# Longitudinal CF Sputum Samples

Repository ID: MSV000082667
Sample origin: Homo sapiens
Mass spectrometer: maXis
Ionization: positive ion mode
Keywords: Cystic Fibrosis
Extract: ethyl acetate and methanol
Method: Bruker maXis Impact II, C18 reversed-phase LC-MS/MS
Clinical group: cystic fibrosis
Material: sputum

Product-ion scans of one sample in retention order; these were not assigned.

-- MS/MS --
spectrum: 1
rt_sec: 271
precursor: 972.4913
ProductMz  rel. int. %
202.0828  11
215.1324  13
229.1604  17
236.1469  10
255.1017  9
268.1617  12
388.0956  11
432.2120  12
495.9473  13
501.1845  31
501.8038  11
502.1753  10
559.3151  11
572.2157  45
573.2186  27
596.3145  10
614.3309  12
643.2539  100
644.2565  36
666.3912  10
756.3400  66
757.3589  21
784.7160  10
792.5122  10
855.4139  52
856.3843  14
856.4317  13
861.8704  10
888.4947  12
913.9981  10
928.2122  10
941.5491  14
962.4782  12
969.1616  11
969.5743  26
970.5724  33

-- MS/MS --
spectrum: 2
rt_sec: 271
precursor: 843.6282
ProductMz  rel. int. %
86.0976  13
229.1481  10
231.1497  9
257.1453  9
340.1819  14
350.1637  11
376.2269  13
412.2101  15
432.2198  9
440.2164  13
457.2545  10
505.2853  10
512.2880  15
512.3488  9
539.2940  9
574.3391  10
582.3079  9
611.7761  9
612.2752  12
658.7139  9
717.8824  10
733.9510  10
772.9093  9
779.3678  18
797.1475  12
803.9505  18
834.5931  10
835.3836  10
839.4576  61
839.9680  46
840.0625  10
840.4518  38
840.9572  32
841.4166  29
841.9102  27
843.6237  100

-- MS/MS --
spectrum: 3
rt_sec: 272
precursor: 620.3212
ProductMz  rel. int. %
86.0964  7
120.0817  18
159.1193  5
199.1792  10
207.1115  100
208.1092  7
214.1164  9
215.1412  9
229.1195  7
235.1072  83
288.2011  10
302.1456  13
329.1405  16
329.6666  6
330.1613  7
334.1732  13
342.2032  10
343.1534  7
355.1785  5
359.1721  7
403.2262  5
406.1478  8
417.2360  7
503.2654  12
503.7708  9
554.7754  7
563.2431  10
564.2457  5
564.3064  44
565.3083  11
576.2689  5
577.3018  12
603.6448  5
611.3099  6
612.3040  5
620.3192  55

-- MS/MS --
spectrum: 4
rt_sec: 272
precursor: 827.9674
ProductMz  rel. int. %
120.0807  15
226.1171  20
231.1668  17
370.1985  13
429.2388  28
439.2268  13
456.2820  25
472.2775  13
475.2546  20
482.2569  15
500.2628  13
501.2767  15
502.2796  12
539.2635  13
552.3425  28
628.3243  16
697.2983  17
698.3742  12
702.8372  12
705.2961  12
712.8785  13
714.3831  16
744.3818  15
753.4086  12
762.4222  71
762.9329  27
763.4255  25
764.2255  12
787.3661  17
819.4374  13
820.9357  15
824.4196  15
824.8113  12
825.4222  18
825.8823  15
827.9732  100

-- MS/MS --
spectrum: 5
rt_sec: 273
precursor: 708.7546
ProductMz  rel. int. %
86.0956  19
129.0997  21
144.0855  14
171.1109  26
187.1105  17
203.1024  14
229.1513  29
230.1217  14
243.1685  25
263.1400  18
264.1518  22
277.1518  56
279.1773  15
285.1540  15
314.1831  15
315.2165  14
342.1985  28
376.2229  52
409.2099  14
432.1590  26
433.2462  46
434.2532  19
435.2549  43
436.2574  16
445.2430  22
447.2580  24
473.2912  14
518.3358  25
537.7859  14
546.3255  100
636.0500  18
643.3542  15
644.2507  15
657.8145  14
669.4038  15
705.1203  23

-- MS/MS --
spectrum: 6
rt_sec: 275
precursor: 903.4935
ProductMz  rel. int. %
132.0961  9
227.1757  9
280.1635  8
304.1611  12
342.1949  14
460.2495  10
477.2734  22
546.2759  8
561.3497  16
564.2742  8
588.3425  22
589.3525  8
623.2580  8
633.3901  12
634.3685  10
643.2540  12
677.1226  10
682.3155  8
706.3963  9
713.3935  9
770.9094  8
797.4231  10
809.7642  9
813.9393  9
819.4550  10
843.4504  9
847.4011  9
871.4077  10
887.4487  9
897.0305  11
899.4551  11
899.9906  23
901.4121  10
901.4531  13
901.7551  10
903.5009  100

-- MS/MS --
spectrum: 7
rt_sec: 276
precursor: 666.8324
ProductMz  rel. int. %
86.0950  6
120.0793  10
132.1033  7
136.0747  11
173.1278  100
174.1280  13
201.1218  51
202.0838  13
202.1254  7
213.0860  25
215.1026  6
215.1377  6
259.1086  12
260.1947  8
284.1564  13
288.1566  6
312.1526  6
359.1711  9
372.1933  10
428.2825  41
429.2119  8
429.2902  9
443.2516  31
444.2500  9
553.2897  7
571.3071  7
587.2922  7
589.2971  9
591.3450  33
592.3499  8
598.2663  7
615.2855  8
645.3461  6
659.3580  6
659.7125  6
665.0438  11

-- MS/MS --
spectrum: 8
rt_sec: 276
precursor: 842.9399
ProductMz  rel. int. %
120.0842  16
215.1387  6
229.1488  5
276.1362  19
279.1696  8
364.1575  6
477.2350  13
478.2234  7
497.2369  6
498.2493  6
511.2569  8
524.3345  7
526.2896  5
576.3120  8
577.3072  6
582.2458  9
615.3022  12
672.3708  8
703.3348  6
705.3519  6
723.3741  7
751.4061  7
757.9332  6
759.8849  7
760.3987  20
760.9030  5
834.9166  6
837.1283  5
839.3639  7
839.4260  10
839.4955  7
840.4590  19
840.9800  9
841.1140  6
841.4161  32
842.9376  100

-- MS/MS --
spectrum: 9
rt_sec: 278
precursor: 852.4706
ProductMz  rel. int. %
159.1143  12
187.1065  13
188.1116  15
189.1202  25
227.1102  10
229.1534  10
233.1481  10
284.1319  11
300.1927  16
376.2195  10
570.6469  9
588.3395  17
596.4103  12
596.7242  10
639.3154  10
664.0409  9
673.8014  10
680.6598  11
748.4365  10
761.3554  10
774.1395  19
787.7416  9
805.4155  13
808.0019  100
809.0146  11
833.4135  10
847.9888  9
849.4026  14
849.4581  14
849.6544  11
849.8026  11
850.0441  44
850.3700  25
850.4597  11
850.7555  10
852.4677  46

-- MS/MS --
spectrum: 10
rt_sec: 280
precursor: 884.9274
ProductMz  rel. int. %
215.1371  6
229.1520  17
258.1098  7
261.1243  6
326.2087  7
349.1494  9
363.1447  31
434.1855  17
448.2154  17
530.3005  8
562.2704  8
572.2230  6
623.3038  7
626.2756  8
643.2657  18
644.2527  10
677.2923  5
703.3748  5
704.3707  6
750.3391  6
756.3298  26
762.4409  6
790.3715  6
796.9054  13
797.3802  14
797.8902  6
813.4167  10
832.4327  12
832.8995  18
833.4024  7
835.1655  6
876.4233  5
876.9210  10
877.4456  5
878.4094  5
884.9304  100

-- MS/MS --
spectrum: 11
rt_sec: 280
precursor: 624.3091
ProductMz  rel. int. %
86.0955  13
110.0731  9
120.0816  15
129.1049  6
169.1301  14
187.1487  9
197.1350  6
205.1045  12
213.1586  17
214.1604  7
215.1415  7
228.1712  8
243.1671  7
247.1093  100
248.1106  10
250.1127  11
360.1961  7
362.2040  10
429.2038  6
457.2724  6
490.2249  8
529.1877  6
530.2238  6
541.3124  6
545.2166  6
556.5604  6
561.3432  8
587.0104  6
593.2698  6
594.3375  7
611.2786  6
614.2903  8
621.8715  6
622.0294  12
622.3634  7

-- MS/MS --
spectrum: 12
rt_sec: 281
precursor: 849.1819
ProductMz  rel. int. %
185.1393  9
187.1096  20
189.1201  20
229.1545  12
255.1685  10
300.1884  22
301.1483  13
342.1528  10
446.6797  12
539.2764  16
540.2731  12
641.3797  11
677.0461  11
683.2935  10
735.3483  10
740.3879  11
753.0112  10
755.8705  10
758.6466  12
774.0002  13
774.3873  10
787.0896  11
787.4153  11
791.4008  17
802.6452  11
808.0020  100
809.0091  23
810.0002  10
813.1368  11
813.7706  10
841.4797  10
845.9266  19
846.4295  13
846.9587  33
847.4713  57
849.1893  11
